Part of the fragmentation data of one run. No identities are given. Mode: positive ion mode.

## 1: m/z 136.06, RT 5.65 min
{"masses": [89.9398, 107.9504, 117.9347],
 "heights": [6, 23, 100]}

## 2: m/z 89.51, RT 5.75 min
{"masses": [68.9934, 77.0009, 77.9987, 82.9965, 87.0040],
 "heights": [15, 6, 100, 48, 67]}

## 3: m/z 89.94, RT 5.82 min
{"masses": [68.9934, 77.9987, 82.9965, 87.0040],
 "heights": [21, 100, 45, 56]}

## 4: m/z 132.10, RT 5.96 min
{"masses": [72.9371, 88.0757, 90.9477, 103.9555, 105.9347, 112.9559, 113.9403, 113.9507, 113.9572, 113.9585, 113.9637, 114.0914, 119.9509, 120.0236],
 "heights": [14, 100, 16, 15, 16, 64, 22, 8, 18, 18, 26, 9, 14, 11]}

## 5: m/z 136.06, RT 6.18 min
{"masses": [89.9398, 107.9505, 117.9348],
 "heights": [6, 23, 100]}

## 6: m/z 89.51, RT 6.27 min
{"masses": [68.9934, 77.9987, 82.9966, 87.0041],
 "heights": [20, 100, 35, 64]}

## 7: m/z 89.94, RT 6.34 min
{"masses": [68.9934, 77.9987, 82.9965, 87.0040],
 "heights": [17, 100, 46, 58]}

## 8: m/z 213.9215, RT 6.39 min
{"masses": [105.9348, 119.9509, 120.0235, 140.9507, 158.0271, 172.8618, 190.8728, 195.9122, 200.8683, 213.9227],
 "heights": [4, 8, 6, 6, 7, 15, 14, 100, 5, 65]}

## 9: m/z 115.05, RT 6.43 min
{"masses": [51.9294, 72.9370, 72.9902, 84.1142, 86.9277, 91.9554, 104.9928, 105.9348, 108.9593, 109.9590],
 "heights": [10, 17, 10, 8, 9, 40, 20, 100, 10, 11]}

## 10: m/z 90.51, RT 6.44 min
{"masses": [68.9933, 77.9987, 78.9989, 82.9966, 83.9969, 87.0040, 88.0042],
 "heights": [13, 100, 20, 35, 5, 63, 20]}

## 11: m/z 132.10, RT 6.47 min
{"masses": [72.9371, 88.0757, 90.9478, 103.9555, 105.9348, 112.9559, 113.9403, 113.9505, 113.9569, 113.9585, 113.9638, 114.0915, 119.9509, 120.0236],
 "heights": [16, 100, 18, 18, 19, 100, 37, 9, 25, 25, 27, 11, 20, 17]}

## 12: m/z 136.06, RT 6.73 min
{"masses": [89.9398, 107.9504, 117.9348],
 "heights": [5, 23, 100]}

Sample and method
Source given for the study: environmental samples
Instrument: LTQ Orbitrap Velos Pro
Preparation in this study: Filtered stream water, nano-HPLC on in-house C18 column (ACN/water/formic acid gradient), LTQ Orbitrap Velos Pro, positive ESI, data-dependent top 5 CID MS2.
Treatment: DBNPA biocide
Microcosm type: abiotic
Material: stream water
Time: day 21
Health: hydraulic fracturing unimpacted
Setting: West Elk stream
Project: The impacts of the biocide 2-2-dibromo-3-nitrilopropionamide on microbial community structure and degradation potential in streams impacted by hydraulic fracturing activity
